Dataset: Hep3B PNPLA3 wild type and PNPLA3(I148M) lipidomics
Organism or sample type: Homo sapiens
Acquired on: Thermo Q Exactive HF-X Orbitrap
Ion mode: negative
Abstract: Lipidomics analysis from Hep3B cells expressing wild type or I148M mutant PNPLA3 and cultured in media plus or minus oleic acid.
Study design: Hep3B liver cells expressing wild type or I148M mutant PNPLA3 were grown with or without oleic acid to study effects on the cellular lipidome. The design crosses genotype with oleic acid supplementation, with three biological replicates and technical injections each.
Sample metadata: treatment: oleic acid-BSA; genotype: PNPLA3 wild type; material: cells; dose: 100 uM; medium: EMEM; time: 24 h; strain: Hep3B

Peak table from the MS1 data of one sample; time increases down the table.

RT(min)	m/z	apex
10.32	728.6033	1.0e5
10.32	730.5809	7.3e4
10.32	927.5228	7.3e4
10.32	791.6134	7.2e4
10.32	762.1134	5.9e4
10.32	854.5713	4.3e4
10.34	892.4666	1.6e5
10.34	815.6511	1.3e5
10.34	1526.0199	1.1e5
10.34	960.4544	8.5e4
10.34	1537.0468	7.5e4
10.34	207.0883	6.9e4
10.34	280.9830	6.5e4
10.34	226.9655	5.3e4
10.35	824.6233	9.2e4
10.35	243.1602	4.1e4
10.37	771.5188	3.3e5
10.37	844.5959	3.0e5
10.37	242.9433	1.2e5
10.37	544.4501	1.1e5
10.37	952.5256	9.4e4
10.37	236.9298	6.1e4
10.38	846.5293	1.6e5
10.38	571.4691	1.2e5
10.38	893.4698	8.0e4
10.40	732.6250	1.4e5
10.40	508.4736	1.2e5
10.40	484.9998	8.6e4
10.40	509.4762	6.8e4
10.40	311.2228	5.1e4
10.41	760.5578	2.8e5
10.41	860.6083	1.3e5
10.41	714.5524	9.1e4
10.41	297.2433	7.6e4
10.41	764.6037	6.4e4
10.41	778.5611	4.3e4
10.43	953.5374	2.8e5
10.43	700.4928	1.7e5
10.43	823.6235	1.3e5
10.43	699.6175	1.2e5
10.43	845.5970	1.2e5
10.43	935.5647	8.9e4
10.43	1021.5235	8.9e4
10.43	232.9864	8.8e4
10.43	212.9104	7.6e4
10.43	248.9676	6.5e4
10.43	440.4188	5.0e4
10.44	735.5812	1.6e5
10.44	773.1285	8.1e4
10.44	228.9054	7.2e4
10.44	752.5421	6.9e4
10.46	271.0158	1.5e5
10.46	221.1543	7.5e4
10.47	795.5876	2.0e5
10.47	977.4943	9.6e4
10.47	297.1624	8.7e4
10.47	248.9525	6.0e4
10.49	795.6345	2.1e5
10.49	909.5073	2.0e5
10.49	903.4923	1.4e5
10.49	727.6008	1.3e5
10.49	829.5936	1.0e5
10.49	619.4666	6.6e4
10.50	746.4985	2.9e5
10.50	779.8432	1.0e5
10.50	294.1792	8.2e4
10.50	1549.0757	7.3e4
10.52	878.5770	1.3e5
10.52	467.4467	1.3e5
10.52	812.5859	1.2e5
10.52	483.4418	8.3e4
10.53	739.5098	2.4e5
10.53	939.5219	1.3e5
10.55	861.5446	2.5e5
10.55	1575.0995	1.3e5
10.56	741.6485	3.3e5
10.56	831.5285	1.4e5
10.58	214.4857	3.3e5
10.58	737.5373	2.5e5
10.58	1586.1067	1.9e5
10.61	764.5557	2.9e5
10.61	747.6905	2.1e5
10.61	945.5108	1.6e5
10.61	688.4955	1.3e5
10.61	236.1051	1.0e5
10.62	800.6120	1.5e5
10.64	814.5598	3.2e5
10.64	534.4890	2.3e5
10.64	951.5271	1.6e5
10.64	1555.1314	1.5e5
10.68	650.4883	2.0e5
10.70	1553.1260	2.5e5
10.70	597.4849	1.0e5
10.70	986.5358	9.8e4
10.70	210.8835	8.7e4
10.70	820.5709	8.2e4
10.70	1656.1185	7.8e4
10.71	473.2825	3.1e5
10.71	815.6504	2.8e5
10.71	797.5186	1.2e5
10.71	843.5931	1.2e5
10.71	854.5752	1.0e5
10.71	212.6403	4.1e4
10.73	686.4780	1.4e5
10.73	315.2540	1.2e5
10.73	242.9432	1.1e5
10.73	313.2383	9.6e4
10.73	771.5189	8.8e4
10.73	1621.1125	6.7e4
10.74	264.9343	2.3e5
10.74	479.3516	2.2e5
10.74	797.5324	1.8e5
10.74	849.5651	1.4e5
10.74	748.5281	1.2e5
10.74	545.3462	1.2e5
10.74	761.6051	1.1e5
10.74	553.3374	1.1e5
10.74	232.9864	1.1e5
10.74	519.3470	1.1e5
10.74	481.4624	1.0e5
10.74	1579.1460	9.7e4
10.74	504.3545	9.3e4
10.74	484.4450	5.0e4
10.75	796.5145	3.4e5
10.75	557.2285	3.2e5
10.75	733.5019	3.2e5
10.75	722.6167	2.8e5
10.75	475.3598	2.8e5
10.75	659.4659	2.2e5
10.75	720.5904	2.2e5
10.75	1453.0951	1.7e5
10.75	511.3260	1.6e5
10.75	433.3295	1.3e5
10.75	702.5874	1.2e5
10.75	397.3686	1.2e5
10.75	1683.1362	1.1e5
10.75	267.0099	1.1e5
10.75	511.4728	9.4e4
10.75	517.2623	8.1e4
10.75	472.3482	8.0e4
10.75	204.0409	5.4e4
10.77	473.3442	3.3e5
10.77	761.5310	2.3e5
10.77	531.3499	2.2e5
10.77	1556.0890	2.0e5
10.77	339.1997	1.5e5
10.77	743.5949	1.5e5
10.77	914.5765	1.2e5
10.77	503.3720	1.0e5
10.77	230.9556	8.0e4
10.77	728.6041	7.3e4
10.77	311.2226	6.8e4
10.79	325.1842	3.1e5
10.79	781.6314	2.3e5
10.79	1456.0559	2.2e5
10.79	439.4154	2.1e5
10.79	822.5305	1.9e5
10.79	297.1529	1.9e5
10.79	425.4000	1.6e5
10.79	467.4470	1.5e5
10.79	485.2728	1.4e5
10.79	329.2333	1.2e5
10.79	767.5199	1.2e5
10.79	242.1759	1.1e5
10.79	699.6168	8.6e4
10.79	256.9548	8.3e4
10.80	719.5865	3.5e5
10.80	455.4105	2.1e5
10.80	735.5818	1.8e5
10.80	483.4417	1.7e5
10.80	830.5982	1.5e5
10.80	864.5555	1.4e5
10.80	297.1623	1.3e5
10.80	453.4311	1.3e5
10.80	734.5354	1.2e5
10.80	1569.0688	1.2e5
10.80	832.6503	1.1e5
10.80	480.3544	7.4e4
10.81	691.5120	3.3e5
10.81	944.5632	3.0e5
10.81	481.3321	2.4e5
10.81	1582.1063	2.1e5
10.81	1465.0732	1.5e5
10.81	750.6085	1.5e5
10.81	756.4085	1.1e5
10.81	1501.1498	1.0e5
10.83	1594.0833	2.4e5
10.83	674.4983	1.5e5
10.83	762.9042	1.4e5
10.83	880.4876	9.1e4
10.83	294.1792	9.0e4
10.84	1526.0224	3.0e5
10.84	898.4830	1.7e5
10.84	795.6346	1.3e5
10.84	606.5107	1.1e5
10.86	892.4657	2.0e5
10.86	762.1111	1.5e5
10.86	750.1423	8.9e4
10.87	762.4269	3.4e5
10.87	762.5742	2.0e5
10.87	850.6153	9.1e4
10.89	766.5209	2.5e5
10.89	768.6820	1.4e5
10.89	762.8865	1.3e5
10.89	1492.0934	1.3e5
10.90	1482.0743	3.0e5
10.90	249.9780	2.1e5
10.90	711.6524	1.7e5
10.90	744.5966	1.4e5
10.90	1479.1112	8.7e4
10.92	747.6095	2.8e5
10.92	783.1004	2.2e5
10.92	713.5617	1.4e5
10.92	1608.1225	9.5e4
10.93	789.1082	1.8e5
10.93	774.5420	1.4e5
10.93	244.9853	1.3e5
10.95	924.4990	2.2e5
10.95	1620.0973	1.5e5
10.95	912.5205	1.4e5
10.98	789.9262	2.8e5
10.98	902.5114	2.2e5
10.98	1589.0555	2.1e5
10.98	302.8328	1.6e5
10.98	872.4842	1.2e5
10.99	776.9335	2.4e5
10.99	720.4979	2.3e5
10.99	302.8281	1.3e5
11.00	793.5368	2.4e5
11.02	718.5310	3.0e5
11.02	1570.0842	2.8e5
11.02	685.4818	1.9e5
11.03	473.2824	9.9e4
11.05	906.5034	2.6e5
11.05	776.9646	2.3e5
11.05	756.4786	1.2e5
11.06	722.5354	2.9e5
11.06	782.5333	1.7e5
11.06	956.5193	1.4e5
11.06	1577.0788	1.2e5
11.06	206.6451	1.1e5
11.06	794.5378	9.8e4
11.08	761.5810	3.1e5
11.08	833.5292	1.6e5
11.08	932.5197	1.4e5
11.08	248.9730	1.4e5
11.08	1603.0946	1.0e5
11.09	1608.1210	2.9e5
11.11	770.2760	2.3e5
11.11	1420.0398	2.1e5
11.11	723.5399	1.2e5
11.11	771.2663	1.0e5
11.12	782.8915	2.6e5
11.12	873.5495	2.2e5
11.12	244.9847	9.5e4
11.14	937.5815	2.2e5
11.14	758.5347	2.1e5
11.14	1634.1384	2.1e5
11.17	1587.1325	1.8e5
11.18	1566.0723	2.8e5
11.18	1660.1530	1.9e5
11.18	802.9684	1.5e5
11.20	1568.0812	1.7e5
11.20	481.3317	1.5e5
11.21	787.5500	3.3e5
11.21	751.5879	3.2e5
11.21	1601.0619	2.8e5
11.21	814.5390	2.6e5
11.21	1669.1251	2.5e5
11.21	809.2309	2.4e5
11.21	795.9743	1.9e5
11.22	1592.0881	2.6e5
11.22	1446.0530	2.1e5
11.22	857.5152	2.0e5
11.22	738.1411	1.9e5
11.24	1627.0758	2.2e5
11.24	299.9191	2.2e5
11.24	1562.1276	2.1e5
11.25	1478.0215	2.8e5
11.25	1480.0297	2.0e5
11.25	868.4664	1.7e5
11.25	743.6325	1.0e5
11.27	802.9790	2.2e5
11.28	200.6403	1.6e5
11.30	1572.0990	3.5e5
11.30	747.6149	2.8e5
11.30	1526.0390	2.7e5
11.30	325.1844	1.6e5
11.31	1625.0648	2.0e5
11.34	221.3937	3.3e5
11.34	1617.0926	3.0e5
11.34	221.6383	2.8e5
11.34	1525.0974	2.2e5
11.34	221.6441	2.0e5
11.35	894.4824	3.0e5
11.35	701.5839	2.1e5
11.37	302.8301	2.8e5
11.37	1674.0725	2.6e5
11.37	232.9313	2.3e5
11.37	759.3895	2.3e5
11.38	771.7404	2.3e5
11.38	1480.0393	2.2e5
11.38	773.5763	1.8e5
11.40	1552.0540	3.3e5
11.40	222.8778	1.7e5
11.41	1670.1276	3.1e5
11.41	325.1843	2.3e5
11.41	763.6002	2.0e5
11.41	1299.7766	1.9e5
11.41	226.9781	1.9e5
11.43	1556.0713	2.8e5
11.43	877.5805	1.7e5
11.44	1544.0877	1.8e5
11.44	1472.0684	1.1e5
11.46	832.5875	1.5e5
11.46	1571.1064	1.2e5
11.46	791.5005	1.1e5
11.46	1518.0723	9.8e4
11.46	407.1687	8.7e4
11.46	702.5889	7.4e4
11.47	814.5619	1.7e5
11.47	829.0068	8.7e4
11.49	783.5000	2.1e5
11.49	1586.1354	1.5e5
11.49	854.5150	1.5e5
11.49	1613.1543	9.2e4
11.49	297.1532	9.0e4
11.49	207.1443	7.4e4
11.49	207.1494	7.2e4
11.50	871.5521	3.0e5
11.50	1560.1186	1.9e5
11.50	834.5685	1.7e5
11.50	828.1300	8.6e4
11.50	850.4848	8.2e4
11.51	844.5330	2.2e5
11.51	814.5395	2.2e5
11.51	835.5722	1.7e5
11.51	938.5362	1.0e5
11.51	821.6675	9.2e4
11.53	782.4961	3.5e5
11.53	1498.0833	1.8e5
11.53	964.5509	1.3e5
11.53	958.5338	1.1e5
11.55	1594.1060	1.7e5
11.55	1568.0873	1.5e5
11.55	1592.0877	8.5e4
11.56	898.5706	1.5e5
11.56	727.6475	1.1e5
11.56	723.4975	1.0e5
11.56	715.6124	9.2e4
11.56	594.5102	7.7e4
11.56	861.5921	6.7e4
11.56	1577.0633	6.7e4
11.57	900.4991	1.6e5
11.57	812.4918	8.6e4
11.57	812.5799	8.2e4
11.57	895.4867	8.0e4
11.57	297.1623	6.5e4
11.57	817.2991	6.2e4
11.57	227.0923	4.8e4
11.59	1553.0620	2.0e5
11.59	214.4829	1.8e5
11.59	841.5225	1.7e5
11.59	876.4995	1.6e5
11.59	734.6860	1.0e5
11.59	938.4707	6.7e4
11.59	202.6326	5.1e4
11.60	1525.1023	1.8e5
11.60	1482.0533	1.4e5
11.60	740.1476	1.2e5
11.60	746.4345	1.1e5
11.60	1528.0497	9.8e4
11.60	891.5965	7.0e4
11.62	800.5467	3.3e5
11.62	878.5163	1.9e5
11.62	870.4833	1.9e5
11.62	860.5833	1.4e5
11.62	411.3845	1.1e5
11.62	440.4193	7.7e4
11.62	673.4816	6.6e4
11.63	313.2386	7.3e4
11.63	485.0001	7.3e4
11.63	495.4787	7.0e4
11.65	726.5088	2.6e5
11.65	890.5911	1.2e5
11.65	736.5845	1.1e5
11.65	814.5010	8.6e4
11.65	527.4669	5.6e4
11.65	233.9303	4.8e4
11.68	932.5188	7.5e4
11.68	1522.0962	5.9e4
11.69	904.5344	6.3e4
11.71	1555.1658	1.2e5
11.71	705.5274	9.3e4
11.71	1517.1401	8.5e4
11.71	1563.1326	8.4e4
11.71	734.5344	6.5e4
11.71	727.6006	5.2e4
11.71	426.4034	4.3e4
11.72	758.5808	6.4e4
